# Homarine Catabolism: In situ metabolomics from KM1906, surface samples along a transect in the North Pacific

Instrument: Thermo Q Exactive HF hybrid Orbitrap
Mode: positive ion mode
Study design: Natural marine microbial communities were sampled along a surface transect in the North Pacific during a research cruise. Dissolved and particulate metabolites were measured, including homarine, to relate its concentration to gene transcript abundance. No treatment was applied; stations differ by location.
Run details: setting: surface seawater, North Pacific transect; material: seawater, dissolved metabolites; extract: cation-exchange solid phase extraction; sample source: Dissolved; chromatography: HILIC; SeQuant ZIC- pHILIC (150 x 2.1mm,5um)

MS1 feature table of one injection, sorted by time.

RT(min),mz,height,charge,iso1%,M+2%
0.07,128.107,3.4e4,-,-,-
0.10,123.934,9.4e4,-,-,-
0.12,127.087,5.0e4,-,-,-
0.12,78.956,4.3e4,-,-,-
0.13,147.959,5.2e4,-,-,-
0.13,112.112,5.2e4,-,-,-
0.13,423.157,2.9e4,-,-,-
0.15,257.153,8.5e4,-,-,-
0.15,141.113,7.4e4,-,-,-
0.15,436.177,4.4e4,-,-,-
0.15,106.066,3.3e4,-,-,-
0.15,105.043,3.3e4,-,-,-
0.15,150.128,2.9e4,-,-,-
0.15,129.091,2.7e4,-,-,-
0.16,436.342,5.6e4,-,-,-
0.16,408.146,5.5e4,-,-,-
0.16,365.104,5.5e4,-,-,-
0.16,101.079,4.8e4,-,-,-
0.16,101.108,4.2e4,-,-,-
0.16,69.045,3.9e4,-,-,-
0.16,211.108,3.1e4,-,-,-
0.16,157.170,2.9e4,-,-,-
0.16,125.096,2.8e4,-,-,-
0.18,367.094,8.6e4,-,-,-
0.18,140.143,4.7e4,-,-,-
0.18,329.280,4.6e4,-,-,-
0.18,122.060,4.0e4,-,-,-
0.18,179.064,3.4e4,-,-,-
0.18,170.154,3.0e4,-,-,-
0.18,165.139,2.5e4,-,-,-
0.18,381.384,2.3e4,-,-,-
0.19,312.229,6.5e4,-,-,-
0.19,148.112,4.5e4,-,-,-
0.19,253.924,4.1e4,-,-,-
0.19,111.056,3.7e4,-,-,-
0.19,120.081,2.9e4,-,-,-
0.21,354.099,4.8e4,-,-,-
0.21,134.096,3.1e4,-,-,-
0.21,240.918,2.3e4,-,-,-
0.21,81.053,2.3e4,-,-,-
0.22,96.045,5.7e4,-,-,-
0.22,149.014,3.2e4,-,-,-
0.22,117.102,3.1e4,-,-,-
0.22,143.107,2.9e4,-,-,-
0.22,358.234,2.9e4,-,-,-
0.22,74.131,2.6e4,-,-,-
0.22,225.134,2.3e4,-,-,-
0.22,382.082,2.2e4,-,-,-
0.22,123.055,1.9e4,-,-,-
0.24,356.279,4.4e4,-,-,-
0.24,136.112,4.0e4,-,-,-
0.24,144.081,3.9e4,-,-,-
0.24,136.076,3.4e4,-,-,-
0.24,142.996,2.9e4,-,-,-
0.24,304.248,2.2e4,-,-,-
0.24,249.185,2.1e4,-,-,-
0.24,117.066,2.1e4,-,-,-
0.25,475.298,2.7e4,-,-,-
0.25,218.211,1.9e4,-,-,-
0.25,462.147,1.9e4,-,-,-
0.25,182.027,1.8e4,-,-,-
0.27,130.065,4.8e4,-,-,-
0.27,536.166,3.8e4,-,-,-
0.27,166.144,3.7e4,-,-,-
0.27,147.101,2.1e4,-,-,-
0.27,302.305,1.9e4,-,-,-
0.29,343.295,4.8e4,-,-,-
0.29,286.212,4.3e4,-,-,-
0.29,208.154,2.7e4,-,-,-
0.29,178.986,2.5e4,-,-,-
0.29,246.243,2.3e4,-,-,-
0.29,193.002,2.1e4,-,-,-
0.29,186.953,2.1e4,-,-,-
0.29,126.066,2.1e4,-,-,-
0.30,290.269,5.7e4,-,-,-
0.30,315.301,3.3e4,-,-,-
0.30,244.263,3.1e4,-,-,-
0.30,428.276,2.7e4,-,-,-
0.32,289.248,3.3e4,-,-,-
0.32,207.018,3.3e4,-,-,-
0.32,360.180,2.2e4,-,-,-
0.32,133.097,2.0e4,-,-,-
0.32,120.056,2.0e4,-,-,-
0.32,232.114,1.7e4,-,-,-
0.33,139.988,3.5e4,-,-,-
0.33,213.160,3.2e4,-,-,-
0.33,172.133,1.8e4,-,-,-
0.36,196.080,1.9e4,-,-,-
0.36,83.086,1.8e4,-,-,-
0.38,342.108,7.7e4,-,-,-
0.38,84.058,3.0e4,-,-,-
0.38,314.148,2.8e4,-,-,-
0.38,371.327,1.8e4,-,-,-
0.38,185.117,1.7e4,-,-,-
0.39,335.978,4.1e4,-,-,-
0.39,158.097,2.7e4,-,-,-
0.39,255.075,2.7e4,-,-,-
0.39,213.113,2.0e4,-,-,-
0.39,208.181,1.7e4,-,-,-
0.39,139.075,1.6e4,-,-,-
0.41,227.441,2.4e4,-,-,-
0.41,278.211,1.6e4,-,-,-
0.42,353.936,2.7e4,-,-,-
0.42,181.014,1.6e4,-,-,-
0.42,359.204,1.6e4,-,-,-
0.44,141.113,7.5e4,-,-,-
0.44,239.149,1.8e4,-,-,-
0.44,275.277,1.7e4,-,-,-
0.46,212.033,4.0e4,-,-,-
0.46,147.959,2.8e4,-,-,-
0.46,251.223,1.6e4,-,-,-
0.46,239.128,1.5e4,-,-,-
0.47,285.200,6.5e4,-,-,-
0.47,493.327,1.8e4,-,-,-
0.47,382.877,1.7e4,-,-,-
0.47,148.039,1.6e4,-,-,-
0.49,75.103,1.6e4,-,-,-
0.50,129.091,2.2e4,-,-,-
0.52,208.934,1.6e4,-,-,-
0.53,297.042,2.9e4,-,-,-
0.53,234.185,2.4e4,-,-,-
0.53,227.437,2.4e4,-,-,-
0.53,189.148,1.9e4,-,-,-
0.55,199.049,2.3e4,-,-,-
0.55,452.295,2.0e4,-,-,-
0.55,139.112,2.0e4,-,-,-
0.55,183.030,2.0e4,-,-,-
0.55,218.211,2.0e4,-,-,-
0.55,172.097,1.7e4,-,-,-
0.55,340.042,1.7e4,-,-,-
0.56,188.128,1.8e4,-,-,-
0.58,60.058,1.9e4,-,-,-
0.58,362.023,1.5e4,-,-,-
0.59,288.113,5.4e4,-,-,-
0.59,709.516,2.5e4,-,-,-
0.59,256.165,2.1e4,-,-,-
0.61,274.274,8.8e4,-,-,-
0.63,383.114,2.2e4,-,-,-
0.66,234.134,1.5e4,-,-,-
0.67,256.059,2.9e4,-,-,-
0.67,116.053,2.6e4,-,-,-
0.67,252.025,1.8e4,-,-,-
0.67,81.070,1.7e4,-,-,-
0.67,251.223,1.6e4,-,-,-
0.67,482.405,1.5e4,-,-,-
0.69,243.055,2.7e4,-,-,-
0.70,166.975,2.3e4,-,-,-
0.70,270.038,2.1e4,-,-,-
0.70,95.069,1.7e4,-,-,-
0.70,101.116,1.6e4,-,-,-
0.70,72.045,1.5e4,-,-,-
0.72,288.253,2.0e4,-,-,-
0.72,227.201,1.8e4,-,-,-
0.72,213.093,1.5e4,-,-,-
0.75,77.039,2.5e4,-,-,-
0.77,234.206,1.6e4,-,-,-
0.77,126.066,1.6e4,-,-,-
0.78,227.430,2.0e4,-,-,-
0.78,226.211,1.6e4,-,-,-
0.78,162.984,1.6e4,-,-,-
0.80,141.983,1.7e4,-,-,-
0.80,456.883,1.6e4,-,-,-
0.81,141.113,6.8e4,-,-,-
0.83,258.279,1.9e4,-,-,-
0.83,131.162,1.7e4,-,-,-
0.83,185.154,1.7e4,-,-,-
0.83,104.037,1.6e4,-,-,-
0.83,133.064,1.5e4,-,-,-
0.88,153.077,1.6e4,-,-,-
0.88,211.200,1.5e4,-,-,-
0.89,141.113,8.0e4,-,-,-
0.89,359.054,1.7e4,-,-,-
0.92,183.030,1.7e4,-,-,-
0.92,156.102,1.6e4,-,-,-
0.94,189.148,1.7e4,-,-,-
0.95,178.986,1.6e4,-,-,-
0.97,438.379,2.1e4,-,-,-
1.00,338.056,2.7e4,-,-,-
1.02,84.058,2.6e4,-,-,-
1.02,399.891,2.2e4,-,-,-
1.02,213.160,1.8e4,-,-,-
1.02,140.011,1.5e4,-,-,-
1.03,235.081,2.6e4,-,-,-
1.05,213.064,1.8e4,-,-,-
1.05,437.346,1.6e4,-,-,-
1.08,256.264,3.8e4,-,-,-
1.08,478.865,2.8e4,-,-,-
1.08,355.368,2.4e4,-,-,-
1.08,227.421,1.9e4,-,-,-
1.08,182.118,1.6e4,-,-,-
1.10,112.062,7.0e4,-,-,-
1.10,322.910,2.3e4,-,-,-
1.10,422.870,1.9e4,-,-,-
1.10,120.056,1.6e4,-,-,-
1.11,339.088,2.3e4,-,-,-
1.11,125.082,2.0e4,-,-,-
1.13,141.113,7.5e4,-,-,-
1.13,191.111,1.9e4,-,-,-
1.13,186.953,1.6e4,-,-,-
1.14,313.176,2.4e4,-,-,-
1.14,334.310,1.7e4,-,-,-
1.16,198.149,1.6e4,-,-,-
1.17,306.181,1.7e4,-,-,-
1.17,65.027,1.6e4,-,-,-
1.19,319.055,2.2e4,-,-,-
1.19,493.327,1.8e4,-,-,-
1.19,126.066,1.7e4,-,-,-
1.21,401.887,1.8e4,-,-,-
1.21,330.264,1.6e4,-,-,-
1.21,416.374,1.5e4,-,-,-
1.22,360.180,2.3e4,-,-,-
1.22,193.095,1.7e4,-,-,-
1.22,343.154,1.6e4,-,-,-
1.25,227.415,2.0e4,-,-,-
1.25,383.114,1.8e4,-,-,-
1.27,243.207,1.9e4,-,-,-
1.27,117.066,1.7e4,-,-,-
1.27,216.159,1.7e4,-,-,-
1.28,183.169,1.6e4,-,-,-
1.30,157.097,1.8e4,-,-,-
1.30,105.070,1.6e4,-,-,-
1.31,708.512,4.0e4,-,-,-
1.31,208.169,2.4e4,-,-,-
1.31,355.934,1.8e4,-,-,-
1.33,181.014,1.7e4,-,-,-
1.35,112.051,3.1e4,-,-,-
1.35,275.277,1.7e4,-,-,-
1.35,105.034,1.7e4,-,-,-
1.36,399.109,2.1e4,-,-,-
1.36,334.944,1.8e4,-,-,-
1.38,316.285,2.0e4,-,-,-
1.38,384.146,1.8e4,-,-,-
1.38,148.034,1.6e4,-,-,-
1.39,354.051,3.3e4,-,-,-
1.39,302.305,1.7e4,-,-,-
1.39,149.014,1.5e4,-,-,-
1.41,367.332,1.6e4,-,-,-
1.42,554.176,6.0e4,1,56,-
1.42,702.213,4.3e4,1,62,-
1.42,776.233,3.1e4,-,-,-
1.42,391.073,3.1e4,-,-,-
1.42,262.144,2.0e4,-,-,-
1.42,406.138,1.9e4,-,-,-
1.42,385.948,1.7e4,-,-,-
1.42,497.969,1.6e4,-,-,-
1.44,400.887,6.6e4,-,-,-
1.44,335.011,6.3e4,-,-,-
1.44,628.195,6.0e4,1,49,40
1.44,480.157,5.2e4,1,33,27
1.44,297.082,2.8e4,-,-,-
1.44,371.101,2.7e4,-,-,-
1.44,560.471,2.1e4,-,-,-
1.44,116.071,2.0e4,-,-,-
1.44,166.050,1.7e4,-,-,-
1.44,394.353,1.6e4,-,-,-
1.45,389.112,4.1e4,-,-,-
1.45,463.130,2.4e4,-,-,-
1.47,223.064,3.8e4,-,-,-
1.47,532.440,1.7e4,-,-,-
1.47,65.027,1.5e4,-,-,-
1.49,364.197,6.0e4,-,-,-
1.49,319.139,4.2e4,-,-,-
1.49,278.903,2.0e4,-,-,-
1.49,312.040,1.8e4,-,-,-
1.50,208.127,4.2e4,-,-,-
1.50,488.301,3.7e4,-,-,-
1.50,195.123,2.3e4,-,-,-
1.50,178.986,2.0e4,-,-,-
1.50,340.348,1.6e4,-,-,-
1.52,473.265,6.8e4,1,35,-
1.53,119.086,5.6e4,-,-,-
1.53,327.008,1.9e4,-,-,-
1.55,150.027,2.9e4,-,-,-
1.55,294.155,2.4e4,-,-,-
1.56,354.099,7.0e4,-,-,-
1.56,215.164,2.3e4,-,-,-
1.58,294.952,6.9e4,-,-,-
1.58,292.223,6.1e4,-,-,-
1.58,280.175,5.0e4,-,-,-
1.58,250.165,4.7e4,-,-,-
1.58,167.143,3.1e4,-,-,-
1.58,277.128,2.6e4,-,-,-
1.58,227.102,2.6e4,-,-,-
1.58,308.207,2.1e4,-,-,-
1.58,537.166,1.6e4,-,-,-
1.59,185.154,6.0e4,-,-,-
1.59,250.201,3.6e4,-,-,-
1.59,293.196,3.3e4,-,-,-
1.59,312.253,2.6e4,-,-,-
1.59,328.223,1.9e4,-,-,-
1.61,195.138,7.7e4,-,-,-
1.61,213.148,6.2e4,-,-,-
1.61,272.143,6.1e4,-,-,-
1.61,258.206,5.5e4,-,-,-
1.61,235.132,5.1e4,-,-,-
1.61,287.179,5.0e4,-,-,-
1.61,335.978,4.7e4,-,-,-
1.61,236.164,4.4e4,-,-,-
1.61,322.186,4.2e4,-,-,-
1.61,279.180,4.0e4,-,-,-
1.61,77.039,3.9e4,-,-,-
1.61,153.127,3.8e4,-,-,-
1.61,310.222,3.7e4,-,-,-
1.61,274.165,3.6e4,-,-,-
1.61,159.030,3.6e4,-,-,-
1.61,474.894,3.4e4,-,-,-
1.61,221.154,3.3e4,-,-,-
1.61,266.160,3.3e4,-,-,-
1.61,254.139,3.2e4,-,-,-
1.61,269.175,3.2e4,-,-,-
1.61,396.916,3.1e4,-,-,-
1.61,249.185,2.9e4,-,-,-
1.61,246.134,2.6e4,-,-,-
1.61,324.238,2.4e4,-,-,-
1.61,298.238,2.3e4,-,-,-
1.61,282.170,2.1e4,-,-,-
1.63,216.160,8.2e4,-,-,-
1.63,171.138,7.4e4,-,-,-
1.63,225.148,6.6e4,-,-,-
1.63,261.121,6.5e4,-,-,-
1.63,313.996,6.2e4,-,-,-
1.63,316.188,6.1e4,-,-,-
1.63,197.154,5.2e4,-,-,-
1.63,267.195,4.7e4,-,-,-
1.63,296.207,4.4e4,-,-,-
1.63,261.110,4.1e4,-,-,-
1.63,256.191,3.4e4,-,-,-
1.63,391.961,3.3e4,-,-,-
1.63,277.098,3.2e4,-,-,-
1.63,236.149,3.2e4,-,-,-
1.63,223.133,3.2e4,-,-,-
1.63,469.938,2.7e4,-,-,-
1.63,221.117,2.7e4,-,-,-
1.63,397.141,2.6e4,-,-,-
1.63,241.180,2.2e4,-,-,-
1.63,183.169,1.8e4,-,-,-
1.64,280.212,8.1e4,-,-,-
1.64,98.985,8.0e4,-,-,-
1.64,123.081,7.7e4,-,-,-
1.64,172.170,6.6e4,-,-,-
1.64,157.122,6.4e4,-,-,-
1.64,286.201,3.8e4,-,-,-
1.66,266.196,5.6e4,-,-,-
1.66,199.133,5.0e4,-,-,-
1.66,177.091,3.8e4,-,-,-
1.66,223.169,3.3e4,-,-,-
1.66,249.170,3.1e4,-,-,-
1.66,160.023,2.7e4,-,-,-
1.66,140.011,2.7e4,-,-,-
1.66,192.123,2.6e4,-,-,-
1.66,149.133,2.5e4,-,-,-
1.66,238.180,2.0e4,-,-,-
1.66,301.158,1.8e4,-,-,-
1.67,111.081,9.3e4,-,-,-
1.67,221.138,8.6e4,-,-,-
1.67,250.051,7.2e4,-,-,-
1.67,177.149,6.4e4,-,-,-
1.67,239.164,5.2e4,-,-,-
1.67,244.154,4.6e4,-,-,-
1.67,211.169,3.6e4,-,-,-
1.67,203.107,3.5e4,-,-,-
1.67,237.185,3.0e4,-,-,-
1.67,314.233,2.9e4,-,-,-
1.67,191.107,2.5e4,-,-,-
1.67,208.181,2.2e4,-,-,-
1.67,219.138,2.2e4,-,-,-
1.67,267.159,1.8e4,-,-,-
1.69,183.138,8.3e4,-,-,-
1.69,272.186,8.0e4,-,-,-
1.69,309.227,7.0e4,-,-,-
1.69,211.133,6.2e4,-,-,-
1.69,296.243,5.8e4,-,-,-
1.69,216.123,4.9e4,-,-,-
1.69,105.045,4.2e4,-,-,-
1.69,258.170,4.2e4,-,-,-
1.69,237.148,4.0e4,-,-,-
1.69,177.127,2.6e4,-,-,-
1.70,255.159,7.2e4,-,-,-
1.70,147.102,6.5e4,-,-,-
1.70,268.212,5.6e4,-,-,-
1.70,187.096,4.8e4,-,-,-
1.70,91.042,4.8e4,-,-,-
1.70,129.091,3.9e4,-,-,-
1.70,181.086,3.6e4,-,-,-
1.72,174.112,6.6e4,-,-,-
1.72,145.122,6.0e4,-,-,-
1.72,177.112,5.7e4,-,-,-
1.72,233.078,5.2e4,-,-,-
1.72,157.086,5.0e4,-,-,-
1.72,288.181,4.7e4,-,-,-
1.72,290.196,4.4e4,-,-,-
1.72,135.081,3.7e4,-,-,-
1.72,209.117,2.9e4,-,-,-
1.72,151.096,2.7e4,-,-,-
1.72,205.122,2.5e4,-,-,-
1.72,198.128,2.5e4,-,-,-
1.72,254.175,2.4e4,-,-,-
1.72,282.155,2.4e4,-,-,-
1.72,151.075,2.4e4,-,-,-
1.72,191.143,2.3e4,-,-,-
